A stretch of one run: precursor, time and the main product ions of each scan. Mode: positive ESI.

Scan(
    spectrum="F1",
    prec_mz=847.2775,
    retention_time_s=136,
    mz=[311.038, 320.099, 367.731, 372.172, 379.336, 496.213, 501.159, 502.167, 503.171, 504.100, 505.165, 509.400, 518.102, 535.105, 553.187, 586.141, 593.052, 674.308, 727.618, 763.075, 785.086, 845.240],
    h=[21, 21, 19, 20, 19, 21, 100, 37, 21, 24, 23, 17, 20, 18, 17, 20, 17, 22, 17, 28, 18, 18]
)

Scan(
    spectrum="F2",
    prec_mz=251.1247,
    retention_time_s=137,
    mz=[116.064, 121.040, 123.051, 129.979, 148.104, 158.125, 165.073, 167.110, 179.075, 186.159, 190.046, 191.026, 192.940, 204.083, 206.021, 209.968, 215.132, 220.112, 229.071, 232.069, 235.139, 251.125],
    h=[25, 23, 27, 34, 25, 26, 23, 25, 22, 18, 27, 29, 29, 25, 25, 30, 24, 27, 10, 24, 19, 100]
)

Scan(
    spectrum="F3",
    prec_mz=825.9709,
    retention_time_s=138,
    mz=[243.110, 313.348, 333.126, 345.218, 397.143, 402.076, 445.168, 448.032, 489.215, 501.159, 538.023, 558.748, 581.069, 581.947, 645.262, 679.133, 734.679, 789.777, 794.567, 805.827, 823.373, 825.972],
    h=[14, 12, 14, 14, 11, 15, 17, 17, 11, 31, 15, 14, 13, 13, 13, 13, 16, 14, 11, 12, 20, 100]
)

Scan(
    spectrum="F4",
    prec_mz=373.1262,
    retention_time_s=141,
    mz=[114.100, 116.075, 123.042, 145.099, 176.083, 192.109, 195.097, 221.087, 243.131, 268.096, 295.159, 300.096, 310.136, 313.098, 329.106, 344.091, 357.235, 358.210, 370.128, 371.202, 371.273, 373.127],
    h=[29, 30, 38, 36, 29, 34, 29, 27, 29, 33, 34, 30, 35, 33, 28, 35, 34, 40, 31, 31, 37, 100]
)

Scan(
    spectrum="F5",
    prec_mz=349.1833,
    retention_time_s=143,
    mz=[80.967, 110.031, 135.040, 152.983, 153.089, 154.056, 163.034, 175.075, 177.069, 192.971, 205.091, 211.070, 218.064, 218.091, 223.104, 251.106, 293.109, 295.176, 296.181, 311.097, 347.254, 349.183],
    h=[13, 11, 14, 12, 13, 13, 13, 13, 18, 12, 11, 16, 13, 14, 14, 13, 14, 22, 11, 11, 13, 100]
)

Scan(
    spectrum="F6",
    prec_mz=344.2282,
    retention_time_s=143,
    mz=[125.066, 125.934, 133.086, 136.085, 177.110, 183.151, 185.081, 211.076, 213.079, 215.056, 215.112, 227.084, 232.148, 244.997, 246.141, 282.177, 296.998, 325.103, 327.207, 328.209, 342.096, 344.227],
    h=[35, 44, 62, 33, 40, 38, 72, 41, 37, 38, 32, 38, 40, 35, 40, 34, 34, 50, 100, 96, 32, 41]
)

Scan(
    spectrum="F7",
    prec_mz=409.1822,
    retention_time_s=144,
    mz=[157.062, 182.075, 218.041, 229.038, 243.202, 253.100, 258.140, 267.116, 317.150, 320.120, 329.121, 337.832, 341.235, 377.176, 382.163, 382.684, 391.188, 392.168, 393.210, 399.872, 407.184, 409.188],
    h=[11, 12, 12, 10, 9, 15, 14, 11, 10, 15, 16, 14, 12, 14, 13, 12, 12, 15, 13, 11, 10, 100]
)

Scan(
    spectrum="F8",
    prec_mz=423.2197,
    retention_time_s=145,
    mz=[99.044, 123.042, 140.080, 160.135, 186.226, 244.203, 251.128, 267.119, 271.050, 291.091, 291.175, 292.103, 293.050, 299.118, 330.093, 335.163, 338.180, 364.927, 365.148, 397.162, 413.700, 423.215],
    h=[52, 36, 43, 64, 52, 40, 36, 47, 37, 43, 37, 41, 44, 45, 45, 38, 47, 49, 46, 39, 37, 100]
)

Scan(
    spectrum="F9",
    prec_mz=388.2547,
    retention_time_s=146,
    mz=[114.098, 117.057, 129.100, 133.084, 149.021, 167.035, 177.106, 182.081, 191.112, 201.127, 225.145, 242.158, 254.147, 261.187, 268.109, 295.186, 338.165, 343.143, 371.232, 372.232, 381.105, 386.221],
    h=[27, 23, 22, 20, 40, 25, 40, 23, 28, 27, 19, 24, 23, 26, 25, 23, 25, 23, 100, 38, 29, 24]
)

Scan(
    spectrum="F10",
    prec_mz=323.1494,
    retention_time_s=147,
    mz=[97.060, 111.893, 136.071, 139.048, 160.142, 163.983, 190.051, 209.086, 219.153, 221.064, 226.998, 239.030, 256.165, 267.269, 272.136, 279.054, 280.059, 280.156, 299.090, 307.152, 313.200, 321.240],
    h=[52, 54, 50, 31, 34, 67, 42, 67, 44, 60, 100, 47, 49, 44, 48, 33, 43, 28, 38, 58, 50, 36]
)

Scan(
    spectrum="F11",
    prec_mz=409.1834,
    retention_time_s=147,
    mz=[121.059, 143.948, 160.064, 187.088, 211.149, 239.000, 240.087, 250.825, 254.111, 276.146, 280.063, 286.208, 293.056, 307.227, 318.154, 324.232, 367.128, 369.121, 376.878, 393.202, 407.172, 409.183],
    h=[14, 12, 13, 15, 14, 13, 13, 14, 12, 14, 14, 14, 15, 14, 13, 13, 12, 11, 16, 15, 14, 100]
)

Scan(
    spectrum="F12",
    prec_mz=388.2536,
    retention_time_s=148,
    mz=[113.058, 119.088, 123.076, 127.839, 149.020, 162.135, 163.119, 167.030, 171.114, 195.111, 207.138, 208.143, 221.136, 225.150, 227.054, 229.125, 323.190, 361.680, 371.094, 371.232, 372.236, 374.232],
    h=[23, 24, 31, 20, 77, 22, 24, 21, 25, 23, 49, 21, 24, 44, 21, 24, 22, 22, 20, 100, 43, 23]
)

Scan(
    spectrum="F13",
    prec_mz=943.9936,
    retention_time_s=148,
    mz=[147.047, 186.080, 232.928, 313.091, 322.146, 326.141, 331.160, 422.089, 423.071, 423.120, 424.133, 492.893, 503.019, 562.202, 690.649, 695.217, 717.315, 808.065, 811.236, 847.683, 942.266, 944.000],
    h=[41, 27, 28, 50, 30, 28, 29, 28, 32, 31, 29, 28, 32, 28, 32, 33, 41, 28, 34, 30, 32, 100]
)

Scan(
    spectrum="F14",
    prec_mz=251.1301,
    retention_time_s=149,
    mz=[115.050, 120.076, 123.040, 134.073, 140.000, 146.057, 180.134, 189.119, 191.073, 197.115, 204.074, 205.085, 215.071, 219.030, 227.091, 232.094, 233.147, 243.069, 246.873, 249.113, 249.148, 251.127],
    h=[15, 11, 12, 12, 11, 13, 21, 14, 15, 12, 14, 11, 11, 12, 12, 16, 11, 15, 21, 11, 13, 100]
)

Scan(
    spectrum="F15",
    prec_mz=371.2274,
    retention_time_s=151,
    mz=[111.044, 166.113, 169.100, 177.112, 183.084, 233.117, 267.155, 277.173, 279.088, 281.133, 305.103, 308.170, 311.263, 327.203, 351.123, 354.195, 355.286, 360.686, 367.304, 369.145, 369.197, 371.225],
    h=[57, 47, 51, 36, 40, 55, 47, 43, 47, 42, 49, 40, 36, 39, 62, 43, 49, 36, 39, 40, 49, 100]
)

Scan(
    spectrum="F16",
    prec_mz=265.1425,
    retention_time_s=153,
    mz=[113.069, 123.089, 128.060, 157.064, 157.099, 159.003, 166.057, 175.070, 177.130, 189.088, 193.091, 203.146, 209.124, 217.115, 227.075, 231.106, 231.148, 235.099, 243.960, 249.118, 263.120, 265.144],
    h=[39, 37, 39, 39, 37, 39, 43, 42, 39, 70, 41, 44, 40, 37, 52, 40, 37, 38, 45, 37, 43, 100]
)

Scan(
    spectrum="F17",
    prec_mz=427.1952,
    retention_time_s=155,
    mz=[107.081, 116.079, 124.998, 184.073, 209.161, 231.115, 263.059, 265.144, 266.148, 294.079, 295.956, 343.733, 367.189, 384.185, 399.164, 406.141, 408.209, 417.689, 421.141, 425.161, 425.206, 427.199],
    h=[46, 47, 52, 62, 46, 43, 53, 43, 100, 43, 57, 43, 46, 57, 53, 59, 48, 61, 66, 45, 50, 48]
)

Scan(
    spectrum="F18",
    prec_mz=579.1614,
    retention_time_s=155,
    mz=[144.063, 175.033, 181.080, 198.063, 204.046, 227.007, 243.128, 265.152, 266.157, 283.149, 303.013, 307.129, 339.154, 409.138, 423.100, 469.192, 481.284, 482.258, 520.001, 520.192, 541.329, 574.619],
    h=[56, 64, 65, 51, 72, 63, 59, 58, 59, 100, 62, 56, 72, 56, 91, 62, 54, 72, 73, 87, 54, 68]
)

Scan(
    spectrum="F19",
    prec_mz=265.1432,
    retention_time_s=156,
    mz=[99.082, 123.045, 128.060, 161.093, 161.132, 175.081, 175.102, 177.003, 189.048, 201.128, 209.121, 213.132, 217.113, 219.065, 221.037, 235.096, 238.025, 242.077, 247.160, 247.251, 251.084, 265.142],
    h=[22, 28, 26, 22, 20, 35, 22, 19, 20, 25, 21, 35, 30, 24, 27, 23, 27, 72, 21, 26, 35, 100]
)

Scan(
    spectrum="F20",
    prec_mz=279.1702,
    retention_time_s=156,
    mz=[131.048, 166.085, 167.107, 181.083, 188.113, 194.098, 195.016, 196.063, 196.116, 202.950, 204.903, 206.204, 207.136, 216.094, 221.037, 243.128, 243.165, 244.228, 249.114, 261.103, 277.172, 279.171],
    h=[92, 100, 100, 77, 69, 87, 83, 69, 56, 60, 88, 60, 77, 87, 98, 58, 77, 81, 75, 87, 94, 90]
)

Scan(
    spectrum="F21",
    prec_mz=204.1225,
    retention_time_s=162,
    mz=[114.019, 125.104, 152.019, 158.116, 158.186, 158.973, 159.117, 164.966, 178.992, 186.107, 186.955, 188.059, 202.137],
    h=[21, 32, 23, 100, 5, 12, 29, 19, 20, 25, 29, 16, 28]
)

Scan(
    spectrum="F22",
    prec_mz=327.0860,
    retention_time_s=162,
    mz=[112.144, 123.048, 123.113, 127.069, 154.098, 171.098, 176.038, 176.056, 177.056, 202.998, 206.055, 215.129, 235.083, 240.105, 276.166, 279.087, 287.283, 290.150, 292.063, 309.197, 325.146, 327.089],
    h=[28, 27, 26, 26, 28, 31, 26, 28, 28, 33, 27, 26, 27, 30, 29, 25, 27, 29, 34, 29, 31, 100]
)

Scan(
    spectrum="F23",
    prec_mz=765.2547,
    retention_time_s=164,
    mz=[151.035, 155.013, 160.074, 176.096, 181.046, 202.058, 216.085, 233.019, 271.111, 284.104, 299.056, 300.072, 326.997, 371.197, 418.108, 419.171, 539.181, 563.165, 564.190, 590.224, 682.389, 763.185],
    h=[75, 71, 76, 80, 66, 75, 70, 100, 71, 70, 68, 66, 81, 75, 70, 73, 68, 76, 75, 68, 80, 70]
)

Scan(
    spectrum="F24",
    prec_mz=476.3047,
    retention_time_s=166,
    mz=[110.036, 134.825, 175.081, 177.111, 213.056, 221.144, 223.086, 272.162, 275.105, 297.157, 313.154, 315.169, 363.192, 369.095, 371.143, 415.268, 428.669, 457.190, 459.279, 460.279, 461.306, 476.306],
    h=[18, 15, 18, 43, 14, 15, 18, 18, 14, 20, 17, 19, 15, 16, 18, 17, 18, 18, 100, 16, 14, 49]
)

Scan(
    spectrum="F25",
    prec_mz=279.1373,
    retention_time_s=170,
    mz=[97.856, 111.113, 144.029, 159.078, 179.083, 211.065, 211.085, 212.072, 215.106, 216.094, 220.957, 225.104, 236.174, 237.090, 237.154, 251.093, 258.083, 259.094, 263.127, 263.230, 267.093, 277.098],
    h=[61, 49, 57, 43, 52, 29, 61, 37, 41, 52, 44, 59, 71, 51, 39, 48, 91, 56, 47, 59, 100, 93]
)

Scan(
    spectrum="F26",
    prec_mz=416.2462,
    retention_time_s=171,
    mz=[127.145, 151.059, 160.132, 164.075, 167.072, 185.167, 190.051, 200.998, 202.064, 233.086, 242.108, 247.070, 295.186, 330.056, 352.130, 354.060, 400.206, 401.162, 413.154, 413.263, 414.190, 414.268],
    h=[51, 25, 23, 28, 28, 26, 26, 23, 24, 22, 23, 22, 28, 23, 24, 26, 22, 28, 28, 31, 25, 100]
)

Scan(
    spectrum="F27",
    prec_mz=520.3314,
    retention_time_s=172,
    mz=[129.069, 133.083, 144.055, 153.012, 177.109, 184.087, 189.091, 225.082, 228.084, 237.110, 257.041, 282.101, 283.165, 309.191, 323.158, 397.233, 472.128, 497.756, 503.305, 504.319, 504.372, 517.226],
    h=[15, 29, 16, 15, 19, 15, 16, 17, 18, 26, 16, 18, 16, 16, 19, 16, 17, 20, 100, 27, 16, 16]
)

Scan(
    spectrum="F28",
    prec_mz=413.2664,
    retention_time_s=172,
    mz=[149.011, 155.092, 156.944, 180.072, 181.048, 181.096, 193.087, 195.879, 213.160, 233.113, 239.095, 278.025, 306.059, 310.056, 353.016, 364.099, 369.079, 370.266, 396.234, 408.836, 411.207, 411.341],
    h=[49, 57, 69, 72, 59, 48, 57, 61, 55, 65, 61, 69, 83, 64, 51, 71, 85, 49, 49, 64, 51, 100]
)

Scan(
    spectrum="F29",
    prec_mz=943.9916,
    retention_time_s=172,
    mz=[139.043, 205.042, 215.080, 253.128, 279.141, 317.065, 469.097, 479.121, 505.240, 516.196, 558.047, 569.189, 575.163, 599.218, 623.065, 630.239, 886.697, 895.383, 901.169, 941.369, 941.894, 943.994],
    h=[71, 74, 51, 58, 46, 48, 49, 44, 58, 53, 59, 46, 48, 49, 46, 47, 61, 42, 46, 47, 51, 100]
)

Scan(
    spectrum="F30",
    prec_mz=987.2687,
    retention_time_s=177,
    mz=[143.030, 156.036, 181.049, 200.829, 241.063, 315.038, 389.143, 409.217, 443.280, 475.140, 476.137, 489.129, 502.108, 505.132, 506.134, 507.241, 525.241, 533.162, 560.156, 645.262, 770.874, 984.480],
    h=[7, 7, 13, 7, 7, 7, 7, 7, 8, 7, 7, 10, 8, 100, 35, 8, 7, 6, 6, 6, 6, 7]
)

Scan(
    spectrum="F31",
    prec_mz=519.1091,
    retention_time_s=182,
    mz=[115.007, 132.041, 140.050, 181.053, 208.241, 218.944, 241.062, 254.155, 274.175, 311.125, 345.132, 345.158, 366.221, 403.250, 431.128, 444.185, 471.246, 480.712, 498.486, 502.119, 516.217, 519.108],
    h=[48, 37, 44, 56, 39, 39, 41, 38, 46, 40, 46, 41, 40, 44, 40, 44, 45, 49, 40, 42, 56, 100]
)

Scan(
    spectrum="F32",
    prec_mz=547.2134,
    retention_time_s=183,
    mz=[126.965, 177.125, 181.053, 199.061, 203.083, 219.103, 235.138, 271.095, 305.158, 307.161, 329.171, 363.298, 370.116, 460.122, 485.217, 514.501, 515.694, 526.525, 527.000, 531.505, 545.267, 547.215],
    h=[15, 16, 15, 19, 15, 18, 18, 16, 16, 18, 16, 18, 18, 20, 19, 20, 18, 18, 19, 18, 15, 100]
)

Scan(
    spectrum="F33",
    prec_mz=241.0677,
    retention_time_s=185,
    mz=[131.075, 131.103, 144.962, 147.047, 152.115, 158.061, 167.143, 169.071, 171.119, 181.044, 183.011, 183.070, 193.040, 197.078, 204.111, 206.084, 207.059, 209.161, 222.148, 225.100, 239.093, 241.071],
    h=[35, 39, 41, 41, 37, 35, 49, 57, 37, 100, 50, 35, 38, 56, 49, 35, 41, 35, 45, 35, 88, 45]
)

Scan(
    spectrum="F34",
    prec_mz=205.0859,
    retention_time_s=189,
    mz=[115.054, 117.068, 119.081, 124.040, 124.111, 130.038, 130.970, 135.151, 145.063, 146.065, 147.042, 171.067, 172.081, 173.059, 187.105, 188.026, 189.089, 190.059, 205.087],
    h=[17, 15, 17, 24, 14, 18, 18, 13, 20, 19, 20, 18, 23, 39, 21, 19, 24, 16, 100]
)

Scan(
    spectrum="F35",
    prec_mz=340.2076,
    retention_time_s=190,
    mz=[89.059, 105.031, 133.083, 134.991, 162.039, 181.045, 181.062, 187.080, 211.140, 221.137, 235.091, 248.046, 268.106, 269.143, 278.081, 304.164, 307.146, 313.108, 323.068, 323.129, 325.157, 338.194],
    h=[69, 61, 51, 58, 51, 64, 51, 73, 59, 61, 53, 55, 50, 63, 51, 61, 70, 50, 50, 60, 84, 100]
)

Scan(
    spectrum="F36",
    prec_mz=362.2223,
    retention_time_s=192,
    mz=[105.037, 133.083, 137.054, 146.096, 151.096, 155.097, 156.098, 173.101, 177.111, 195.122, 199.127, 216.122, 221.138, 233.077, 243.154, 246.079, 309.205, 317.083, 324.213, 325.227, 342.236, 362.223],
    h=[26, 39, 24, 53, 30, 26, 30, 26, 75, 28, 41, 28, 100, 31, 24, 24, 25, 28, 37, 25, 26, 98]
)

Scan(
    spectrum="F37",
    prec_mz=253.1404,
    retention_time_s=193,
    mz=[105.017, 123.007, 125.098, 147.112, 169.115, 177.051, 192.103, 197.165, 199.995, 205.082, 215.094, 219.100, 233.083, 234.160, 235.169, 237.221, 239.144, 251.088, 251.126, 251.159, 251.191, 253.140],
    h=[30, 25, 31, 27, 26, 29, 35, 31, 23, 38, 40, 28, 29, 27, 22, 28, 35, 55, 56, 34, 40, 100]
)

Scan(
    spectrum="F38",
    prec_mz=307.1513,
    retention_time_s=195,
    mz=[107.050, 121.061, 122.077, 131.087, 158.991, 161.133, 175.075, 179.112, 220.874, 231.805, 259.100, 263.253, 268.102, 282.134, 285.104, 285.898, 288.127, 289.146, 289.185, 290.137, 305.137, 307.153],
    h=[9, 8, 8, 9, 10, 9, 7, 7, 7, 8, 11, 10, 14, 10, 7, 12, 10, 11, 10, 7, 14, 100]
)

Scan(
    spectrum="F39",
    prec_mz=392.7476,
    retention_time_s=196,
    mz=[101.990, 133.085, 144.082, 173.053, 177.111, 178.070, 195.119, 207.059, 210.112, 211.128, 221.132, 228.177, 232.133, 252.157, 268.197, 276.156, 347.139, 351.130, 384.235, 384.754, 387.132, 391.210],
    h=[43, 64, 43, 42, 52, 39, 40, 37, 39, 38, 43, 43, 43, 40, 39, 50, 37, 39, 94, 49, 40, 100]
)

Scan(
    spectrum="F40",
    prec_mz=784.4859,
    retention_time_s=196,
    mz=[161.098, 175.107, 182.056, 192.076, 209.074, 271.122, 305.026, 339.209, 465.148, 509.318, 549.798, 601.753, 639.863, 657.100, 659.888, 668.696, 729.912, 741.431, 762.135, 779.329, 782.193, 782.248],
    h=[71, 73, 69, 73, 76, 64, 83, 61, 73, 83, 71, 100, 83, 90, 66, 64, 66, 67, 81, 71, 89, 69]
)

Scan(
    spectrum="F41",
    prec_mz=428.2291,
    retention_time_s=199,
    mz=[133.088, 144.070, 188.105, 189.048, 210.116, 220.023, 243.137, 251.122, 254.139, 270.068, 294.156, 305.078, 306.118, 403.705, 409.194, 417.236, 417.742, 418.241, 418.759, 425.208, 426.255, 428.232],
    h=[7, 7, 7, 7, 14, 7, 7, 7, 7, 7, 9, 7, 8, 7, 7, 29, 16, 22, 9, 7, 10, 100]
)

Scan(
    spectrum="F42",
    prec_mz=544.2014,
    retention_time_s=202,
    mz=[108.020, 142.025, 177.135, 181.052, 182.052, 185.079, 199.058, 204.074, 286.130, 320.102, 343.107, 344.101, 357.163, 401.070, 403.269, 437.228, 488.224, 499.213, 502.202, 507.496, 516.146, 541.306],
    h=[40, 42, 43, 100, 60, 47, 48, 42, 39, 49, 77, 39, 38, 50, 47, 63, 40, 54, 39, 47, 39, 43]
)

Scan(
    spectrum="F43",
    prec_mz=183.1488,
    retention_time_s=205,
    mz=[133.139, 136.845, 139.106, 140.054, 141.958, 143.965, 155.070, 156.138, 165.122, 166.904, 170.048, 181.052, 181.126, 183.145],
    h=[25, 11, 16, 28, 30, 27, 24, 100, 30, 17, 28, 29, 23, 66]
)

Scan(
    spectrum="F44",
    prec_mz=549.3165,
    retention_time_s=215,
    mz=[102.064, 133.095, 152.083, 221.137, 287.091, 296.196, 299.173, 318.065, 379.200, 430.744, 496.474, 503.841, 505.816, 514.312, 517.164, 525.299, 538.324, 539.330, 546.841, 547.288, 547.339, 549.315],
    h=[21, 21, 22, 29, 25, 27, 26, 24, 28, 22, 24, 21, 29, 25, 23, 25, 21, 22, 83, 28, 48, 100]
)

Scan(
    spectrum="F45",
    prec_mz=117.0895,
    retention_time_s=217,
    mz=[96.942, 117.088],
    h=[25, 100]
)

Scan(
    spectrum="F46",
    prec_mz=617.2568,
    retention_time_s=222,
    mz=[110.065, 133.088, 203.066, 211.255, 249.094, 317.214, 360.715, 404.317, 442.153, 449.085, 452.165, 471.354, 474.149, 479.181, 505.718, 533.163, 559.745, 573.288, 614.230, 614.992, 615.246, 617.258],
    h=[12, 19, 12, 12, 13, 11, 13, 12, 12, 12, 12, 12, 13, 14, 16, 11, 19, 12, 13, 13, 37, 100]
)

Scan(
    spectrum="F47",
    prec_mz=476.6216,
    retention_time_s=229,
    mz=[124.079, 131.068, 133.085, 155.098, 168.103, 177.111, 196.088, 199.125, 221.139, 243.152, 263.127, 265.166, 266.171, 279.839, 287.185, 309.194, 353.109, 378.719, 382.198, 397.241, 461.866, 474.748],
    h=[38, 31, 64, 47, 20, 80, 21, 77, 100, 25, 18, 43, 19, 20, 19, 23, 20, 21, 27, 19, 20, 19]
)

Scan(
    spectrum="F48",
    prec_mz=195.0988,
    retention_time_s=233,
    mz=[135.075, 151.074, 151.103, 161.055, 171.041, 171.085, 176.041, 177.997, 179.069, 193.087, 195.098],
    h=[17, 19, 24, 9, 20, 20, 18, 19, 11, 19, 100]
)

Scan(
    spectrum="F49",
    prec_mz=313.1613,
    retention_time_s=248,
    mz=[119.035, 136.050, 141.066, 149.065, 165.127, 171.082, 187.094, 190.054, 207.062, 209.083, 211.102, 212.205, 216.881, 225.100, 269.114, 272.264, 278.914, 281.082, 292.767, 311.122, 311.199, 313.162],
    h=[34, 35, 36, 32, 36, 42, 36, 36, 35, 35, 43, 66, 38, 35, 38, 36, 33, 33, 36, 31, 35, 100]
)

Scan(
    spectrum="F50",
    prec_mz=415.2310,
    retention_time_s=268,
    mz=[101.877, 124.049, 127.111, 191.070, 215.068, 219.076, 222.139, 227.121, 265.103, 267.145, 291.151, 319.159, 327.188, 339.671, 379.215, 390.695, 396.432, 398.229, 399.233, 413.212, 413.262, 415.231],
    h=[12, 11, 13, 12, 11, 12, 15, 10, 12, 10, 11, 14, 11, 12, 12, 16, 11, 11, 13, 20, 58, 100]
)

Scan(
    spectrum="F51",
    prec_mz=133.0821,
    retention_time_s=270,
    mz=[78.077, 105.072, 106.066, 107.064, 113.961, 114.960, 118.054, 118.909],
    h=[55, 66, 70, 100, 75, 20, 87, 79]
)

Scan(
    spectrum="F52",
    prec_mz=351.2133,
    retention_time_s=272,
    mz=[129.071, 138.862, 153.125, 171.116, 188.108, 193.114, 201.117, 211.004, 221.117, 225.073, 237.145, 247.188, 261.064, 304.147, 304.195, 309.197, 313.305, 322.700, 334.198, 349.197, 349.247, 351.217],
    h=[31, 30, 23, 28, 27, 25, 25, 23, 24, 25, 34, 24, 25, 29, 29, 32, 24, 24, 27, 28, 38, 100]
)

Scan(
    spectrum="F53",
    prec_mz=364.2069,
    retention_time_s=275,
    mz=[121.077, 165.068, 167.066, 168.078, 172.115, 175.104, 233.077, 233.192, 236.220, 238.068, 250.072, 251.159, 277.146, 279.220, 280.152, 290.713, 291.963, 293.172, 305.227, 306.181, 319.166, 345.136],
    h=[54, 68, 54, 100, 89, 91, 49, 88, 46, 96, 54, 96, 63, 63, 75, 67, 42, 77, 46, 49, 96, 74]
)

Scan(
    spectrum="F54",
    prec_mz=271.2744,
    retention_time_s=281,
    mz=[95.099, 98.991, 111.082, 151.066, 153.047, 183.181, 203.952, 211.143, 228.102, 229.213, 230.063, 234.123, 239.107, 240.234, 243.106, 245.046, 251.102, 254.241, 269.130, 269.209, 269.244, 271.272],
    h=[55, 48, 42, 35, 37, 35, 38, 42, 38, 51, 46, 42, 36, 79, 42, 44, 49, 36, 50, 55, 52, 100]
)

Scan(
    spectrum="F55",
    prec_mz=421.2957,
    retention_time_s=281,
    mz=[171.108, 177.112, 203.111, 204.046, 205.088, 239.110, 263.104, 295.155, 311.030, 331.218, 336.133, 362.198, 362.259, 365.068, 383.112, 401.224, 402.155, 414.189, 418.189, 419.129, 419.201, 419.272],
    h=[51, 52, 52, 45, 46, 48, 44, 45, 44, 49, 38, 39, 37, 58, 39, 41, 55, 37, 40, 39, 44, 100]
)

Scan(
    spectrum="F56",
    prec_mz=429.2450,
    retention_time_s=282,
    mz=[122.095, 123.073, 135.042, 163.830, 201.100, 239.144, 271.145, 273.154, 275.082, 343.139, 353.202, 365.258, 376.692, 394.264, 399.203, 399.267, 406.240, 411.249, 427.139, 427.174, 427.284, 429.241],
    h=[33, 34, 31, 30, 27, 34, 35, 37, 40, 36, 36, 28, 42, 33, 36, 35, 31, 31, 31, 65, 29, 100]
)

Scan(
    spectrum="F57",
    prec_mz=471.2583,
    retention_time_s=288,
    mz=[99.934, 102.070, 132.153, 135.112, 142.084, 143.104, 155.095, 171.101, 177.053, 177.117, 210.123, 253.096, 283.152, 287.242, 303.145, 320.081, 422.166, 453.240, 456.373, 468.187, 468.263, 469.325],
    h=[57, 52, 42, 56, 43, 49, 48, 45, 45, 48, 48, 51, 51, 40, 42, 41, 43, 100, 41, 46, 40, 67]
)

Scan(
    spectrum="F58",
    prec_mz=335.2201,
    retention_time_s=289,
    mz=[85.905, 105.108, 131.007, 135.128, 155.087, 179.032, 186.843, 204.083, 223.107, 226.033, 237.973, 243.205, 245.074, 264.122, 281.072, 301.197, 304.171, 317.208, 319.166, 333.140, 333.173, 335.216],
    h=[8, 9, 12, 9, 8, 9, 8, 8, 8, 9, 9, 8, 9, 11, 11, 9, 9, 8, 9, 8, 9, 100]
)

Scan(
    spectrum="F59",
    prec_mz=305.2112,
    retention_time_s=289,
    mz=[105.068, 109.065, 182.056, 190.054, 197.056, 199.179, 201.049, 205.122, 213.166, 245.081, 247.050, 249.135, 259.023, 267.067, 272.145, 295.182, 297.025, 299.025, 303.145, 303.179, 305.208],
    h=[78, 46, 34, 55, 45, 44, 27, 71, 21, 100, 38, 30, 38, 33, 32, 37, 30, 24, 45, 34, 33]
)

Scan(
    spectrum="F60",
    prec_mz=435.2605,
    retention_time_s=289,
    mz=[109.104, 124.077, 125.097, 168.102, 177.003, 181.123, 193.048, 197.078, 211.137, 245.080, 269.185, 293.134, 335.188, 337.203, 363.150, 386.235, 389.225, 401.281, 407.143, 433.168, 433.250, 433.294],
    h=[61, 96, 68, 75, 57, 61, 58, 64, 90, 58, 72, 58, 74, 68, 65, 65, 74, 58, 61, 64, 100, 94]
)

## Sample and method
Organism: Homo sapiens
Instrument: maXis
Clinical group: healthy
Material: skin swab
Extract: ethanol-water (1:1)
Method: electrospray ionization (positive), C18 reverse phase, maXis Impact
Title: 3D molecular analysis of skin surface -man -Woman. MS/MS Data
